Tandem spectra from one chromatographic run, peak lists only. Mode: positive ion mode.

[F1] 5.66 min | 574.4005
BEGIN PEAKS
320.6669|0.11
351.9115|0.18
389.4568|0.13
430.9662|0.11
443.3920|0.10
458.2145|0.09
487.3294|0.13
488.2731|0.22
489.1295|0.17
502.2053|0.10
511.7263|0.09
514.2831|0.27
515.2252|0.30
516.2318|0.32
517.2674|0.30
518.1567|0.11
520.4895|0.27
524.8586|0.21
528.6295|0.09
530.2346|0.09
533.1378|0.09
537.1122|0.12
539.2015|0.11
542.3694|0.17
555.7377|0.15
556.5988|0.91
557.3350|1.00
565.0961|0.21
END PEAKS

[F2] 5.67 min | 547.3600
BEGIN PEAKS
237.2681|0.10
309.2136|0.04
311.3075|0.07
317.2134|0.03
336.3307|0.03
371.2251|0.05
404.2558|0.03
431.2088|0.05
458.1434|0.03
462.0450|0.04
465.5166|0.05
475.3948|0.17
482.2176|0.03
486.3558|0.03
487.2347|0.55
488.3921|0.22
489.2996|0.08
491.4175|0.05
503.5175|0.04
504.3905|0.04
505.1005|0.04
511.0917|0.04
512.4671|0.06
513.2529|0.04
529.3494|0.92
530.4527|1.00
538.1725|0.77
538.9103|0.27
END PEAKS

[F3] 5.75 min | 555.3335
BEGIN PEAKS
265.0870|0.05
273.1793|0.09
298.9329|0.04
320.9955|0.04
346.3150|0.05
397.2719|0.06
409.7709|0.05
415.2662|0.12
425.2860|0.08
436.7630|0.06
457.2752|0.12
470.1686|0.04
483.2460|0.06
487.3440|0.25
495.2481|0.23
496.1001|0.04
497.2080|0.27
511.2602|0.04
514.0966|0.07
520.6118|0.07
523.4659|0.07
526.7408|0.07
535.4225|0.04
536.5189|0.12
537.3303|0.47
538.3727|0.24
546.7332|0.41
555.3403|1.00
END PEAKS

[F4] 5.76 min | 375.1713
BEGIN PEAKS
263.0468|0.48
319.1092|1.00
375.1721|0.62
END PEAKS

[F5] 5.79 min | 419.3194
BEGIN PEAKS
133.0840|0.04
134.0903|0.04
149.0790|0.02
150.0852|0.02
162.1106|0.22
163.1167|0.47
190.0835|0.06
191.0896|0.88
191.1111|0.03
192.0955|1.00
208.1160|0.03
209.1221|0.67
372.3091|0.04
373.3149|0.07
END PEAKS

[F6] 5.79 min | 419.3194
BEGIN PEAKS
162.1190|0.03
163.1284|0.05
190.1251|0.02
191.1065|0.15
192.0805|0.14
208.2657|0.14
209.0886|1.00
372.2874|0.07
373.2585|0.11
400.3032|0.17
401.2723|0.26
END PEAKS

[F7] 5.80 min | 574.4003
BEGIN PEAKS
92.9867|0.17
124.0163|0.14
141.0301|0.15
151.9654|0.15
171.8833|0.15
183.1875|0.17
203.0882|0.18
255.0750|0.16
255.9805|0.16
293.2336|0.16
321.3487|0.16
343.8800|0.15
399.0396|0.19
479.2467|0.18
491.6755|0.16
497.0626|0.17
516.2306|1.00
END PEAKS

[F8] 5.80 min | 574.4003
BEGIN PEAKS
330.3494|0.03
375.3813|0.04
393.8415|0.03
411.7221|0.04
432.3547|0.10
433.2676|0.03
447.2310|0.03
457.2984|0.06
487.5650|0.07
488.3178|0.09
489.2697|0.05
502.6014|0.05
511.2580|0.05
512.4553|0.05
513.5021|0.06
514.3065|0.04
515.1151|0.05
516.3268|0.29
517.3964|0.05
518.3494|0.04
528.0686|0.04
530.6771|0.05
539.4633|0.07
543.5127|0.04
556.3395|1.00
557.3030|0.78
558.2504|0.04
565.3416|0.14
END PEAKS

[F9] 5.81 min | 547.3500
BEGIN PEAKS
475.0223|0.10
475.8932|0.02
487.2317|0.12
488.2627|0.03
529.2961|0.18
530.3688|0.19
538.3356|1.00
END PEAKS

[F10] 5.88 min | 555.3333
BEGIN PEAKS
133.1754|0.17
164.9572|0.16
285.2367|0.18
303.0665|0.16
393.2606|0.18
415.3260|0.29
435.2648|0.17
449.2456|0.17
465.9075|0.16
467.2702|0.28
479.3639|0.16
481.2570|0.37
483.1145|0.19
487.2247|0.56
495.1081|0.41
496.2227|0.36
497.2003|0.30
499.0379|0.55
509.3117|0.55
511.4398|0.39
519.2609|0.30
520.5311|0.29
523.4703|0.18
534.1429|0.25
537.3966|1.00
538.3689|0.16
546.8408|0.65
553.0974|0.28
END PEAKS

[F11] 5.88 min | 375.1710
BEGIN PEAKS
263.0468|0.48
319.1092|1.00
375.1721|0.62
END PEAKS

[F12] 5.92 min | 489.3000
BEGIN PEAKS
190.2255|0.02
263.0323|0.04
319.1082|0.04
320.1138|0.15
321.1151|0.15
375.1689|0.11
376.1749|0.58
377.1782|1.00
425.9014|0.02
432.2355|0.05
433.2413|0.17
END PEAKS

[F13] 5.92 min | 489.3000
BEGIN PEAKS
376.1460|0.08
377.1158|0.12
431.4708|0.08
432.2469|0.39
433.1808|1.00
433.8377|0.03
END PEAKS

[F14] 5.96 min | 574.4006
BEGIN PEAKS
221.2573|0.26
222.1850|0.17
353.2169|0.19
399.1837|0.19
412.9652|0.14
448.3820|0.20
452.2057|0.24
469.0081|0.59
481.4585|0.96
485.5392|0.16
488.3102|0.46
489.0528|0.15
498.1415|0.16
513.9886|0.53
515.2072|0.40
516.2411|0.41
517.4811|0.51
529.3906|0.33
531.3851|0.18
532.2856|0.18
539.5126|0.32
543.3016|0.20
546.4477|0.27
551.7902|0.44
555.1776|0.15
556.5573|1.00
557.3765|0.80
564.8260|0.41
END PEAKS

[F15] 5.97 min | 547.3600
BEGIN PEAKS
210.9767|0.03
219.1933|0.04
237.2135|0.05
250.2717|0.03
291.2489|0.04
293.2561|0.03
311.2623|0.06
319.2366|0.03
351.1808|0.03
364.3359|0.03
384.0438|0.04
428.4044|0.03
431.2935|0.04
432.3500|0.03
455.2588|0.04
474.9260|0.05
486.3378|0.09
487.3147|0.77
488.2170|0.30
503.1774|0.05
511.2824|0.04
512.1801|0.03
514.5023|0.03
529.4449|0.62
530.2764|1.00
531.0909|0.04
538.1136|0.49
538.9077|0.08
END PEAKS

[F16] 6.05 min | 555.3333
BEGIN PEAKS
256.0660|0.09
271.3065|0.13
312.3100|0.10
333.2374|0.19
344.2392|0.13
423.4323|0.12
424.4608|0.10
439.2772|0.11
452.8987|0.09
468.2758|0.12
470.2381|0.18
471.1714|0.09
482.3614|0.15
483.4516|0.13
485.3700|0.09
487.5500|0.62
488.3900|0.60
495.1341|1.00
497.2078|0.27
499.2806|0.25
511.0892|0.12
519.3148|0.17
520.5147|0.13
536.7005|0.15
537.3121|0.57
538.4099|0.69
546.8831|0.35
547.5226|0.21
END PEAKS

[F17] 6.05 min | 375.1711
BEGIN PEAKS
263.0467|0.46
319.1091|1.00
375.1720|0.60
END PEAKS

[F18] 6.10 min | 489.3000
BEGIN PEAKS
149.8830|0.05
168.8053|0.06
190.8895|0.06
263.0351|0.06
305.1752|0.06
319.1082|0.08
320.1133|0.09
321.1155|0.12
351.0381|0.06
374.9291|0.05
375.1709|0.09
376.1743|0.66
377.1787|1.00
419.4323|0.06
433.2441|0.15
474.5316|0.05
END PEAKS

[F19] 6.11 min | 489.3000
BEGIN PEAKS
376.2081|0.08
377.1394|0.08
432.1465|0.31
433.2314|1.00
471.2491|0.06
472.3266|0.15
END PEAKS

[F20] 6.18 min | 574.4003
BEGIN PEAKS
122.9937|0.13
132.0793|0.16
177.1299|0.15
187.0974|0.07
293.0225|0.17
347.0413|0.17
350.2678|0.17
407.1538|0.10
432.5226|0.21
441.2767|0.06
442.2562|0.58
443.3639|0.22
459.4525|0.12
466.4418|0.22
467.4837|0.50
481.2879|0.25
484.7242|0.12
486.3016|0.22
487.3267|0.61
488.2852|1.00
514.2622|0.28
530.5536|0.11
538.6522|0.31
547.2551|0.06
557.4299|0.23
558.4559|0.11
565.3856|0.64
566.3262|0.33
END PEAKS

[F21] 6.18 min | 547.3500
BEGIN PEAKS
257.1269|0.03
306.1795|0.02
307.2066|0.03
339.3777|0.03
354.3500|0.02
375.2939|0.03
400.2636|0.04
403.0775|0.03
431.4144|0.03
432.3523|0.06
443.2875|0.03
446.4182|0.02
484.4191|0.03
487.2556|1.00
488.2865|0.33
489.5333|0.04
493.7022|0.03
503.2356|0.08
505.3120|0.03
516.9767|0.03
529.2655|0.25
530.4492|0.49
538.4894|0.03
END PEAKS

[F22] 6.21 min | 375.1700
BEGIN PEAKS
263.0466|0.27
319.1091|1.00
375.1718|0.99
END PEAKS

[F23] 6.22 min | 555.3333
BEGIN PEAKS
170.0999|0.03
213.9389|0.03
232.1139|0.06
362.9825|0.03
365.1556|0.05
423.1612|0.03
435.6980|0.03
441.2734|0.02
442.3935|0.07
462.2051|0.02
467.3619|0.03
470.1122|0.03
487.2815|0.15
488.3110|1.00
489.0635|0.07
495.1762|0.09
495.9767|0.05
497.2084|0.05
499.0052|0.05
519.2097|0.03
523.3436|0.03
537.3497|0.15
538.3059|0.09
546.9626|0.07
555.3278|0.67
END PEAKS

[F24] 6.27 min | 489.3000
BEGIN PEAKS
319.1112|0.04
320.1125|0.18
321.1147|0.16
375.1720|0.09
376.1747|0.59
377.1778|1.00
432.2396|0.02
433.2399|0.15
END PEAKS

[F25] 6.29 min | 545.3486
BEGIN PEAKS
219.2599|0.18
306.9781|0.09
309.9833|0.08
345.0990|0.19
371.1870|0.25
387.1230|0.26
398.4198|0.07
411.1889|0.10
442.1897|0.16
449.3744|0.21
455.5262|0.10
461.1845|0.16
469.5452|0.10
485.2604|1.00
487.3325|0.64
488.0657|0.52
489.2246|0.18
492.0670|0.09
499.1046|0.25
501.2355|0.70
504.1212|0.17
509.9786|0.65
513.7653|0.11
527.0986|0.85
528.3643|0.36
536.3961|0.29
539.2205|0.35
542.1263|0.14
END PEAKS

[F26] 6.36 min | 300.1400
BEGIN PEAKS
99.1325|0.05
100.1003|0.09
126.1143|0.08
155.1520|0.04
168.0617|0.10
175.1154|0.08
183.1288|0.05
198.1519|0.07
199.1016|0.10
203.1030|0.04
215.1297|0.05
217.1827|0.04
219.0665|0.04
225.1823|0.04
226.2003|0.06
229.7672|0.13
240.0477|0.14
241.1978|0.26
242.0864|0.07
245.1911|0.06
254.0422|0.09
258.1883|0.06
264.2365|0.60
265.3208|0.09
268.0179|0.05
272.2780|0.15
277.0885|0.08
283.3421|1.00
END PEAKS

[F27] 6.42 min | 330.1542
BEGIN PEAKS
145.1043|0.08
186.0579|0.13
258.0975|0.01
268.2633|0.21
269.2666|0.06
330.1551|1.00
END PEAKS

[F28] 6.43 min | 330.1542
BEGIN PEAKS
186.0017|0.03
268.2995|1.00
269.2604|0.31
270.1456|0.07
312.3200|0.04
END PEAKS

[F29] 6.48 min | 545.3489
BEGIN PEAKS
125.0084|0.02
184.0134|1.00
185.0387|0.22
345.0905|0.05
385.1879|0.02
485.0242|0.08
486.2754|0.11
487.1695|0.06
509.0929|0.03
526.3730|0.14
527.3342|0.94
528.3877|0.04
END PEAKS

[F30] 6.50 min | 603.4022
BEGIN PEAKS
503.1927|0.22
503.8885|0.07
532.2393|0.16
543.1650|0.02
545.3360|1.00
585.3717|0.02
586.3741|0.05
594.6402|0.04
END PEAKS

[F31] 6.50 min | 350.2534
BEGIN PEAKS
115.0936|0.15
117.0728|0.04
133.1042|0.06
135.0835|0.03
143.0885|0.15
171.1197|1.00
218.1568|0.07
350.2534|0.09
END PEAKS

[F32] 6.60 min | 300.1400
BEGIN PEAKS
97.0807|0.07
105.9247|0.05
111.1146|0.08
121.1173|0.05
136.1135|0.04
185.9706|0.04
211.0468|0.06
212.2682|0.05
226.2429|0.05
229.0777|0.07
237.1439|0.04
240.0116|0.27
241.0670|0.22
242.1968|0.17
244.2284|0.05
245.2092|0.05
246.2068|0.06
252.0069|0.05
254.1440|0.09
255.1498|0.05
256.1161|0.11
257.1400|0.21
264.1826|0.63
271.2072|0.08
272.2978|0.10
282.0921|1.00
283.1582|0.66
285.1484|0.07
END PEAKS

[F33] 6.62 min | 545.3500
BEGIN PEAKS
104.1065|0.04
133.0852|0.03
184.0731|1.00
185.0767|0.20
188.0672|0.02
204.9835|0.03
211.0008|0.02
217.0030|0.08
245.0336|0.14
245.0936|0.06
345.1368|0.12
371.1621|0.04
398.2597|0.02
419.1751|0.08
442.3151|0.07
527.3276|0.04
END PEAKS

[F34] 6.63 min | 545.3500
BEGIN PEAKS
184.0023|0.59
184.9944|0.17
211.0358|0.04
245.0019|0.19
345.1938|0.15
356.9977|0.04
363.2141|0.04
385.3217|0.10
405.3457|0.07
406.2921|0.04
407.4348|0.06
419.1634|0.27
433.1647|0.03
441.1423|0.04
460.1268|0.03
467.9530|0.14
469.0008|0.05
474.3509|0.18
485.1922|0.44
486.3292|0.69
487.2064|0.18
489.1388|0.09
501.0730|0.08
503.1934|0.07
509.2384|0.14
513.4278|0.06
527.2293|1.00
528.3331|0.20
END PEAKS

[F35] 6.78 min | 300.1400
BEGIN PEAKS
90.0070|0.04
117.9643|0.03
125.0664|0.06
157.1377|0.09
168.1853|0.13
170.2123|0.04
180.2314|0.04
199.1418|0.10
213.0889|0.09
214.8843|0.09
217.1068|0.07
226.1901|0.13
236.2356|0.05
239.2958|0.06
240.1860|0.17
241.1228|0.31
242.1435|0.08
254.3130|0.15
255.2828|0.10
257.0919|0.16
258.0214|0.19
258.9357|0.03
264.0934|0.19
264.8708|0.13
272.1776|0.06
282.1762|0.67
283.1677|1.00
285.1141|0.03
END PEAKS

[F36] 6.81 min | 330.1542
BEGIN PEAKS
102.0737|0.12
120.0777|0.05
130.0374|0.11
145.0782|0.21
148.1739|0.09
186.0570|0.53
187.0837|0.08
207.2190|0.14
213.0875|0.11
229.2340|0.06
248.1560|0.06
249.1953|0.05
253.1035|0.09
257.8156|0.14
267.1219|0.07
268.2678|0.66
269.2237|0.41
270.2474|1.00
271.0239|0.06
272.2834|0.17
274.2042|0.10
281.1789|0.07
284.2555|0.05
286.2556|0.07
294.1240|0.13
298.1957|0.09
312.2648|0.82
313.1951|0.38
END PEAKS

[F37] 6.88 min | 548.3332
BEGIN PEAKS
184.0191|1.00
186.1208|0.05
237.1393|0.03
430.4402|0.03
431.3272|0.03
437.2988|0.02
462.8728|0.03
464.4039|0.02
487.9998|0.08
489.1213|0.08
490.4530|0.07
491.3552|0.03
502.4938|0.04
510.0751|0.02
512.2873|0.07
513.3389|0.04
516.0778|0.02
529.3697|0.03
530.3782|0.21
531.3273|0.47
END PEAKS

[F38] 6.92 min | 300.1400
BEGIN PEAKS
90.0303|0.13
162.0973|0.05
168.0970|0.15
176.0800|0.08
188.8282|0.06
193.1015|0.06
196.9574|0.06
204.1888|0.04
210.0779|0.05
222.1981|0.06
240.1786|0.26
241.0980|0.21
242.1212|0.04
242.7471|0.13
245.1337|0.15
254.2031|0.31
255.1898|0.08
256.0764|0.04
257.1507|0.09
258.0945|0.20
259.1931|0.06
264.0645|0.39
265.2205|0.03
268.1040|0.15
272.2203|0.06
282.3418|1.00
283.2580|0.72
285.1834|0.17
END PEAKS

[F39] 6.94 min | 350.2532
BEGIN PEAKS
115.0936|0.15
117.0729|0.04
133.1043|0.06
135.0836|0.03
143.0886|0.16
171.1198|1.00
218.1569|0.07
350.2538|0.10
END PEAKS

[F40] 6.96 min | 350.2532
BEGIN PEAKS
89.1233|0.03
115.0643|0.04
133.0977|0.03
143.1142|0.06
144.1367|0.06
171.1300|1.00
195.1259|0.10
196.1732|0.03
218.1438|0.90
243.2520|0.02
332.2862|0.06
333.2833|0.11
END PEAKS

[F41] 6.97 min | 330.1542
BEGIN PEAKS
102.1224|0.12
133.0537|0.06
144.9581|0.23
185.1521|0.12
186.1114|0.68
187.1733|0.20
207.1653|0.30
213.2277|0.17
215.1830|0.07
217.2067|0.09
227.2747|0.06
246.1088|0.10
256.3205|0.06
267.1547|0.10
269.3156|0.24
270.2570|1.00
271.0394|0.08
272.0901|0.10
273.2232|0.09
274.1672|0.06
281.1982|0.07
284.3281|0.11
285.0659|0.08
286.2263|0.07
287.2130|0.08
288.9013|0.06
312.2578|0.92
313.1772|0.55
END PEAKS

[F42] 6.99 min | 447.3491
BEGIN PEAKS
85.1025|0.04
129.0556|0.63
130.0412|0.05
131.0408|0.74
132.0104|0.06
141.1728|0.14
148.0830|0.17
163.1176|0.07
190.1288|0.04
191.1069|0.21
192.1281|0.25
193.1222|0.09
208.1600|0.04
209.1429|1.00
210.1340|0.52
289.1501|0.09
290.1523|0.13
298.2780|0.13
308.2387|0.04
348.7120|0.07
358.2939|0.35
400.3546|0.05
401.3907|0.15
402.4065|0.15
416.4096|0.20
428.3936|0.10
429.4384|0.50
439.8262|0.03
END PEAKS

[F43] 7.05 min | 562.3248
BEGIN PEAKS
103.0207|0.11
117.0729|0.05
133.0857|0.03
145.0679|0.46
147.0472|1.00
161.0992|0.05
189.0940|0.29
191.0733|0.18
221.0841|0.11
233.1201|0.03
235.0997|0.05
239.0949|0.02
END PEAKS

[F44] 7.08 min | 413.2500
BEGIN PEAKS
129.0422|0.31
130.0004|0.42
147.1321|0.14
185.0844|0.06
267.2906|0.07
301.1924|0.04
313.3328|0.04
353.1445|0.06
355.1446|0.05
367.1512|0.03
377.2248|0.03
394.3668|0.04
395.3397|0.47
396.3071|1.00
END PEAKS

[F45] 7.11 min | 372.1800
BEGIN PEAKS
132.1725|0.02
133.0489|0.03
184.0683|0.03
186.0834|0.08
227.1399|0.04
228.1279|0.06
229.2131|0.10
231.2690|0.02
269.2445|0.03
283.2957|0.03
286.9997|0.03
298.8456|0.03
301.3576|0.03
309.2059|0.03
313.3113|0.04
314.1679|0.02
326.3575|0.04
327.1611|0.03
330.1216|0.05
331.1313|0.03
336.4033|0.05
340.3498|0.03
353.3451|0.10
354.3053|0.41
355.2775|0.39
356.1025|1.00
END PEAKS

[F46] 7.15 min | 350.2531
BEGIN PEAKS
115.0936|0.15
117.0728|0.04
133.1043|0.06
135.0836|0.03
143.0886|0.16
144.1203|0.02
171.1198|1.00
218.1568|0.08
350.2539|0.10
END PEAKS

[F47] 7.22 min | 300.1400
BEGIN PEAKS
104.0753|0.05
109.1478|0.04
137.1760|0.04
161.0851|0.04
166.0792|0.04
168.0947|0.18
182.9285|0.05
187.0428|0.04
212.2082|0.09
214.2457|0.11
215.2419|0.08
230.2628|0.04
231.9999|0.04
233.0870|0.03
237.1614|0.08
239.9712|0.11
241.0127|0.17
242.0711|0.12
243.2924|0.22
245.0616|0.11
256.0981|0.11
257.1696|0.03
258.7814|0.16
265.2766|0.24
282.1995|0.62
283.2002|1.00
285.3544|0.05
291.0073|0.13
END PEAKS

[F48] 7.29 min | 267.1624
BEGIN PEAKS
95.1075|0.05
97.1036|0.10
111.1092|0.05
123.1331|0.10
129.0819|0.08
137.0940|0.04
141.0009|0.03
165.1423|0.05
167.1168|0.07
169.1341|0.13
176.0836|0.17
177.1256|0.15
179.2109|0.03
181.0872|0.04
183.1175|0.03
185.1639|0.03
197.2129|0.04
203.2007|0.07
207.0303|0.07
209.1140|0.05
211.0455|0.06
221.1594|0.07
224.9832|0.08
231.1658|0.06
235.2556|0.03
239.2810|0.07
249.1479|1.00
250.1839|0.07
END PEAKS

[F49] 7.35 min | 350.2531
BEGIN PEAKS
115.0936|0.16
117.0729|0.04
133.1043|0.06
135.0836|0.03
143.0886|0.16
144.1202|0.02
171.1198|1.00
218.1569|0.07
350.2538|0.09
END PEAKS

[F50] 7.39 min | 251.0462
BEGIN PEAKS
81.0419|0.03
83.0912|0.05
113.1158|0.06
121.1053|0.07
123.0530|0.16
125.1657|0.07
127.0854|0.02
134.0133|0.04
135.1524|0.03
136.0893|0.04
141.0912|0.02
149.1116|0.11
153.1290|0.05
165.1638|0.07
176.0572|0.02
177.1425|0.07
187.1710|0.02
190.9955|0.28
193.1078|0.24
194.0220|0.05
195.1537|0.06
205.2486|0.14
209.1998|0.25
215.2105|0.31
223.1694|0.04
232.2689|0.09
233.1497|1.00
235.2646|0.04
END PEAKS

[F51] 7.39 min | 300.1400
BEGIN PEAKS
72.0529|0.14
90.0589|0.19
106.1460|0.03
197.1683|0.03
207.9489|0.03
216.0955|0.03
240.0779|0.13
241.1690|0.02
243.2343|0.05
254.3220|1.00
255.2089|0.02
264.0049|0.05
268.1443|0.06
272.2303|0.02
282.3359|0.35
283.2364|0.35
END PEAKS

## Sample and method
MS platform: LTQ Velos ETD
Study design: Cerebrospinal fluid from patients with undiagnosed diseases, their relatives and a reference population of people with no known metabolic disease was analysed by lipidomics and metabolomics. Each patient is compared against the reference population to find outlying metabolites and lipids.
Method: LC-MS/MS lipidomics, positive mode
Run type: pooled QC
Study: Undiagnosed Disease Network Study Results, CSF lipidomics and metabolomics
